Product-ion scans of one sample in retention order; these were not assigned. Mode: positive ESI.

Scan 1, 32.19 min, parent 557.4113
strong (>30%): 133.084 313.311 309.190 557.410 357.336 353.218
medium (5-30%): 547.334 397.244 265.167 327.204 117.085 441.263 503.299 428.262 371.232 548.332 283.175 415.250 89.052 485.285 529.315 314.314

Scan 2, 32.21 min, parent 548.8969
strong (>30%): 298.353 297.268 546.514 403.222 546.417 309.257 291.235 530.410 532.496 511.419 336.250 503.438
medium (5-30%): 364.320 284.292 529.385 101.067 377.207 425.288 111.021 318.272 329.104 533.416

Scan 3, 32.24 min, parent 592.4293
strong (>30%): 353.211 339.320 133.080 383.350 309.205 97.095 590.486 397.235 117.086 584.415 371.236 573.370 547.321
medium (5-30%): 503.330 574.387 485.301 548.313 577.379 337.285 310.207 459.291 439.324

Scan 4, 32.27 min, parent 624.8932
strong (>30%): 283.260 324.299 323.300 95.079 591.477 371.226 622.471 301.271 327.207 355.058 339.309 383.344 622.663 428.275 606.465 592.462 589.478 483.282 117.089 309.187
medium (5-30%): 349.266 609.432

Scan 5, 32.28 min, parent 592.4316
strong (>30%): 133.084 353.222 309.191 383.346 339.322 547.333 95.080 265.160 111.113 295.302
medium (5-30%): 97.092 397.245 327.198 117.088 109.096 277.286 340.329 503.320 459.282 441.271 354.216 415.260

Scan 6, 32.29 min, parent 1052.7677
strong (>30%): 1052.773
weak (<5%): 1035.733 341.316 133.097 117.092 737.928 267.331 1050.472 97.094 111.128 1036.758 1043.285 527.908 309.309 369.378 437.280 425.859 566.122 887.812 1037.876 311.238 313.351

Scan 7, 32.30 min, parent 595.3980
strong (>30%): 133.085 397.244 95.080 111.112 339.332 309.187 97.093 383.343 327.198 353.219 591.349 117.089 265.158 310.191 340.334 503.292 547.351 371.234 283.177 109.101 384.361
medium (5-30%): 593.404

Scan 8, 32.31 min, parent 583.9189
strong (>30%): 371.221 581.481 319.268 569.428 283.253 372.224
medium (5-30%): 547.371 315.288 347.293 485.372 565.447 494.395 397.416 105.068 309.213 377.300 311.249 327.182 548.489 425.347 291.230 359.209

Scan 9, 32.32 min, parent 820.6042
strong (>30%): 820.608
medium (5-30%): 495.365 804.585 291.240 437.307 292.244 311.339 803.572 553.442 337.206 311.191 331.268 368.253 101.080 497.358 305.295 430.265 333.251 496.402 284.190 427.785 552.516

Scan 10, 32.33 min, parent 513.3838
strong (>30%): 133.083 313.306 503.313 459.283 511.394 309.190 357.342 353.210 283.166 327.201
medium (5-30%): 441.301 415.252 117.087 314.296 397.243 177.120 371.254 399.257 504.303 89.060 510.509 310.204

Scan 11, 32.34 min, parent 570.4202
strong (>30%): 133.085 371.228 339.327 353.213 397.233 111.118 329.303 383.354 547.329 309.192 97.094 441.275 372.223
medium (5-30%): 568.484 285.282 551.453 109.096 485.282 283.169 277.287 459.266 548.325

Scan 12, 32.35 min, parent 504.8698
strong (>30%): 359.199 291.242 469.376 297.282 362.270 105.066 125.127 485.331 146.050 373.250 474.395 323.313 406.318 502.459 391.359 502.384 309.194 145.890 363.055 101.059 303.235 371.182

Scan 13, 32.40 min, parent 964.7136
strong (>30%): 964.720
medium (5-30%): 369.380 427.420 948.684 949.690 117.086 947.698 133.084 311.333 486.468 948.895 367.816 309.219 370.378
weak (<5%): 313.294 338.794 397.234 483.916 484.396 371.387 487.292 101.050

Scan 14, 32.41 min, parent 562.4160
strong (>30%): 309.278 560.497
medium (5-30%): 310.271 366.290 545.389 447.306 560.681 133.090 331.256 327.217 291.213 560.386 262.149 524.386 448.807 464.379 559.599 332.244 461.386 542.465 308.250 285.168

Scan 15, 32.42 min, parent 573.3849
strong (>30%): 97.095 425.317 547.329 397.252 305.249 327.195 283.171 371.226 340.331 111.122 383.348 109.099 384.346 309.178 310.181 295.283 570.466 353.203 372.233 548.315 339.330 369.375

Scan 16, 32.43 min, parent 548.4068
strong (>30%): 339.323 383.344 309.192 133.083 397.246 298.345 95.077 353.222 291.232 265.159 109.098 283.172 546.470 327.203
medium (5-30%): 503.297 459.291 295.296 546.371 310.195 297.278 530.405 529.360

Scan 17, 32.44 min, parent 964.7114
strong (>30%): 964.724
medium (5-30%): 427.412 949.684 948.700 311.322 369.372 425.878 370.362 89.058 948.998 947.944 133.082 367.824 312.331 485.422 543.501 358.343 111.107 659.552 399.318 396.860 368.336

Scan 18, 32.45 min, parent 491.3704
strong (>30%): 489.401
medium (5-30%): 313.300 341.332 459.286 475.400 133.086 457.339 283.260 177.119 323.274 371.374 318.182 473.332 102.117 454.422 419.366 107.107 309.182 337.148 419.239 149.070 451.305

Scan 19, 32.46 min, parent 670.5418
strong (>30%): 670.542 287.261
medium (5-30%): 653.521 654.525 403.335 291.229 345.299 283.266 459.279 668.577 101.060 288.259 421.349 363.304 349.277 657.483 117.085 325.190 311.290 655.448 301.274 341.320

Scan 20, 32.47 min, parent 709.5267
strong (>30%): 707.485 291.215 706.492 407.307 349.265 369.362 311.192 465.343 115.069 323.281 408.302 292.209 341.341
medium (5-30%): 293.207 437.351 302.698 598.430 262.190 117.082 482.378 312.322 372.282

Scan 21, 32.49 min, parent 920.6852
strong (>30%): 905.667 904.661 313.315 368.824
medium (5-30%): 906.694 357.353 134.088 369.378 284.183 89.053 839.451 366.274 425.869 665.460 678.614 488.308 585.198 131.077 133.082 911.631 347.199 428.405

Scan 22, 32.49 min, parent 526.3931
strong (>30%): 523.604 285.275 327.200 524.589 507.422 133.084 286.272 353.223 309.187 373.333
medium (5-30%): 111.110 503.328 459.270 509.400 98.101 524.406 339.332 329.308 508.432 319.244 97.094 384.721

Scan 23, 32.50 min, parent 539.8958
strong (>30%): 537.614 327.194
medium (5-30%): 399.260 536.612 315.176 333.280 523.426 284.337 291.224 505.388 521.377 311.285 522.396 525.442 284.252 390.298 65.019 283.250
weak (<5%): 147.080 520.308 327.327 145.097

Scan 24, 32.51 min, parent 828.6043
strong (>30%): 828.609 341.353 130.044 379.944 761.548 627.338 798.492 120.034 133.078 283.190 447.362 279.222 803.461 95.086 407.278 312.320 540.391 812.540 522.391 533.446 271.141
medium (5-30%): 359.259

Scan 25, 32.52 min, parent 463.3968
strong (>30%): 297.274 461.387
medium (5-30%): 298.286 109.095 107.074 445.341 426.402
weak (<5%): 313.255 415.400 121.107 256.140 113.104 299.279 350.287 417.294 447.348 416.363 103.044 162.071 280.225 343.187 95.089

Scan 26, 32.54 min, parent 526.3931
strong (>30%): 523.594 327.199 285.276 133.086 309.194 524.573 339.323
medium (5-30%): 507.417 503.309 143.109 353.229 524.403 283.170 286.274 111.111 441.271 504.288 384.218 415.245 383.343 523.341 397.241

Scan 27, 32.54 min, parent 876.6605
strong (>30%): 370.369 311.341 860.625 861.652 369.371 427.423 485.454 117.094 876.650
medium (5-30%): 446.413 862.615 652.543 544.456 543.506 311.102 426.375 312.200 367.804 835.809 454.889 486.438 133.080

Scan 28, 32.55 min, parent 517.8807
strong (>30%): 515.413 309.277 109.008 387.377
medium (5-30%): 109.100 359.191 310.266 295.130 99.054 403.352 503.358 254.084 350.248 311.172 455.400 475.395 498.399 127.039 502.097 151.024 497.470 255.064

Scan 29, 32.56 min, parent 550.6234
strong (>30%): 550.626
medium (5-30%): 298.349
weak (<5%): 299.346 548.418 548.607 297.273 309.186 296.342 407.259 532.375 327.201 515.402 283.175 397.240 411.250 111.113 254.180 548.013 339.339 529.266 301.252 503.317

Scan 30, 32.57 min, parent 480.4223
strong (>30%): 329.305 283.172 478.426 463.398 271.259
medium (5-30%): 272.267 330.305 464.392 331.207 332.271 331.327 102.122 284.189 301.111 425.340 346.340 109.098 147.101 464.530 133.081 390.202 89.044

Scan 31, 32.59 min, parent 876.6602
strong (>30%): 369.365 860.634 861.649 311.335 876.666 370.368 314.310 313.317
medium (5-30%): 862.648 134.091 636.367 310.200 859.660 543.490 133.084 563.357 832.086 130.098 102.061 419.354 97.082 111.113

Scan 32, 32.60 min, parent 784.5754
strong (>30%): 784.579
medium (5-30%): 309.268 171.144 401.330 770.551
weak (<5%): 109.103 291.211 341.313 347.220 767.601 281.238 325.221 359.308 97.017 147.088 290.727 662.446 371.302 387.213 533.482 362.724 302.711

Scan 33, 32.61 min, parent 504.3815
strong (>30%): 502.414 291.243 359.201 485.334 415.258
medium (5-30%): 487.312 309.190 339.331 425.372 313.302 133.086 292.225 107.083 459.275 96.077 105.095 111.122 350.281 311.208 487.984 95.082 453.340

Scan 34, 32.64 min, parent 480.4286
strong (>30%): 329.303 463.408 478.423 271.262
medium (5-30%): 283.182 330.293 405.364 97.094 387.346 103.068 95.071 464.398 465.422 111.134 255.051 314.145 447.424
weak (<5%): 414.342 435.506 125.131 427.356 477.438

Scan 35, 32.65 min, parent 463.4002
strong (>30%): 461.381 463.400
medium (5-30%): 426.352 95.086 431.380 427.353 297.289 448.361 446.405 445.384 294.225 362.261 404.296 444.486 383.240 300.758 366.319 99.033 265.097 274.173 295.178 460.445

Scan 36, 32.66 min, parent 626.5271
strong (>30%): 301.275 626.523 609.474
medium (5-30%): 302.272 359.312 271.138 415.271 624.515 360.313 610.493 377.325 417.352 351.290 591.473 305.255 309.223 416.239 613.477 329.300 279.196 611.503 476.394

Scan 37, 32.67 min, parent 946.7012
strong (>30%): 931.700 930.715 680.396 309.179 121.088 347.193 279.702 715.476 856.392 563.421 694.413 389.286 772.565 829.580 339.335 274.004 397.363 946.698 384.326 657.479 424.338 908.974

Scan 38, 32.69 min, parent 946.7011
strong (>30%): 931.706 930.666 300.247 946.704 680.410 110.103 349.278 309.212 622.469 488.276 383.352 486.258 486.510 384.346 679.451 544.288 710.573 817.595 942.731
medium (5-30%): 724.344 765.421 780.473

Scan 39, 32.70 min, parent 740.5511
strong (>30%): 740.554
medium (5-30%): 309.273
weak (<5%): 171.139 341.343 738.516 349.254 724.528 737.536 303.213 359.271 723.520 310.276 311.308 115.076 351.290 307.264 352.301 369.363 105.064 281.185 331.750 726.534

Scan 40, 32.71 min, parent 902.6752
strong (>30%): 354.208 339.310 383.380 847.469 887.657 591.490 887.017 811.485 463.294 349.244 287.120 405.888 283.172 715.406 888.654 305.136 899.659 735.521 582.420 902.668
medium (5-30%): 619.363 323.829

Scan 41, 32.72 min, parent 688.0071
strong (>30%): 635.415 461.322 617.406 421.297 636.433
medium (5-30%): 462.333 653.438 654.438 125.097 443.335 291.230 422.300 463.324 349.251 407.303 117.094 432.060 671.499 429.082 686.198 355.079 618.428

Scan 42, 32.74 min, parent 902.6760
strong (>30%): 887.635 351.175 97.092 888.701 428.300 636.409 893.621 293.287 799.785 341.316 790.608 813.577 324.709 886.588
medium (5-30%): 340.077 826.631 843.632 900.949 622.475 899.825 350.409 900.313

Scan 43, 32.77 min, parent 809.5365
strong (>30%): 809.531 713.477
medium (5-30%): 283.306 714.447 449.330 589.082 308.827 291.226 500.328 101.052 385.246 428.302 475.433 437.303 564.335 308.236 788.598 665.656 794.614 301.233 557.285 349.248

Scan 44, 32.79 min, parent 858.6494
strong (>30%): 858.648 842.625 843.632
medium (5-30%): 383.355 841.602 844.608 384.361 708.236 340.321 127.097 398.243 759.569 89.051 111.101 442.276 592.423 529.344 578.486 591.589 97.091 353.210 461.672

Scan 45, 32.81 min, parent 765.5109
strong (>30%): 765.507
weak (<5%): 282.174 342.323 763.528 369.363 397.242 427.428 309.293 284.711 349.263 722.302 342.426 285.189 343.776 308.261 309.201 420.000 465.350 529.365 633.338 121.049 609.329

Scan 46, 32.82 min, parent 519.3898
strong (>30%): 502.372 517.414 309.268
medium (5-30%): 516.447 484.363 503.374 515.396 133.102 501.277 141.159 277.237 137.035 295.182 158.085 248.283 283.295 337.271 91.050 105.063 284.155 262.133 383.353

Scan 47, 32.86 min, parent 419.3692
strong (>30%): 417.270 295.220 388.297 318.228 400.191 294.156 131.078 366.305 95.078 276.177 293.164 330.290 319.198 263.226 378.305 135.112 373.291 417.431 379.315 343.040 399.371 107.075

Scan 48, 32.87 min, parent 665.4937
strong (>30%): 341.340 283.298 349.262 649.560
medium (5-30%): 291.213 342.332 407.306 323.286 311.287 465.330 117.088 501.340 524.416 284.301 662.472 408.308 483.366 663.474 425.307 542.943 424.319 367.271

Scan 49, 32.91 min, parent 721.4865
strong (>30%): 721.487
medium (5-30%): 341.330 719.486
weak (<5%): 539.365 625.443 626.415 718.478 369.355 349.227 423.257 427.398 581.404 399.379 511.382 604.364 291.217 444.716 631.443 121.027 305.244 98.081 306.252

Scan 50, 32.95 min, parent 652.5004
strong (>30%): 639.506 652.493
medium (5-30%): 357.333 415.250 313.310
weak (<5%): 309.190 133.085 595.456 551.456 309.267 101.054

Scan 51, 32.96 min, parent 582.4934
strong (>30%): 315.283 371.222 565.460
medium (5-30%): 580.389 373.322 431.355 316.286 381.351 580.585 283.265 427.362 579.546 399.364 257.255 121.080 566.482 277.179 505.162 413.330 484.408 531.506 345.314

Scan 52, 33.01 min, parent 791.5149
strong (>30%): 369.371 269.203 291.238 351.224 311.316 367.145 544.336 111.126 503.376 291.164 617.917 521.458 635.400 518.127 525.407 780.688 296.228 343.313 548.462 647.482 774.561 475.314

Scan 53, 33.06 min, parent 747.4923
strong (>30%): 747.492
medium (5-30%): 744.584 560.415 728.542 117.090 334.806 120.039 547.374 353.289 486.337 276.718 366.332 306.248 383.373 99.047 354.210 349.310 369.363
weak (<5%): 322.175 392.283 548.325 730.552

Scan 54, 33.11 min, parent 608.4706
strong (>30%): 608.472 595.470 313.320 591.469
medium (5-30%): 311.297 309.183 327.198 371.214 562.360 389.244 315.254 357.339 407.312 518.355 319.197 423.287 339.279 372.263 109.089 594.448 111.107 496.315

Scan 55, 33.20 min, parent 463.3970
strong (>30%): 283.264
medium (5-30%): 461.392 284.261 419.366
weak (<5%): 413.390 438.126 89.044 265.157 354.279 359.292 366.314 107.079 378.328 444.246 374.243

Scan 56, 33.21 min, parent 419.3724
strong (>30%): 283.190 297.271 107.064 95.042 402.340 262.195 279.240 132.047 376.195 417.243 161.176 388.181 399.358 375.344 342.167 403.222 308.113 366.293 400.410 47.005 277.221 325.816

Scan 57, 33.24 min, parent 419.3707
strong (>30%): 264.176 400.399 121.075 347.273 215.063 294.213 301.110 302.297 319.191 368.332 402.297 416.337 283.284 346.274 401.970 376.427 277.275 333.164 387.301
medium (5-30%): 94.053 295.038 333.920

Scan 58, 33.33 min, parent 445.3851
strong (>30%): 443.328 429.363 93.058 411.368 353.299 352.296 276.155 257.156 383.365 413.372 391.322 223.900 427.370
medium (5-30%): 371.257 430.348 249.076 359.291 275.249 381.759 400.908 248.757 113.004

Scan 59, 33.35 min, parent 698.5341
strong (>30%): 311.292 312.297
medium (5-30%): 698.529 681.531 682.529 400.319
weak (<5%): 562.518 335.241 522.368 562.400 565.418 444.465 418.364 101.042 683.513 410.243 425.296 637.491 696.469 353.318 313.306 443.350

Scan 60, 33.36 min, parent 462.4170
strong (>30%): 445.404 425.348 446.379 105.067 394.929 276.142 278.267 111.110 413.479 95.079 383.350 358.287 460.415
medium (5-30%): 448.327 377.196 409.083 69.004 399.846

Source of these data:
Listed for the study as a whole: Salinispora, Pseudomonas stutzeri, Pseudomonas plecoglossicida, Bacillus velezensis
MS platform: micrOTOF-Q II
Preparation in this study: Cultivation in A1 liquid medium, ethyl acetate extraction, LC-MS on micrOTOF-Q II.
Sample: material: culture extract; extract: ethyl acetate; medium: A1 liquid medium
Data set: Dataset Creation from GNPS Molcular Networking - LOTE03
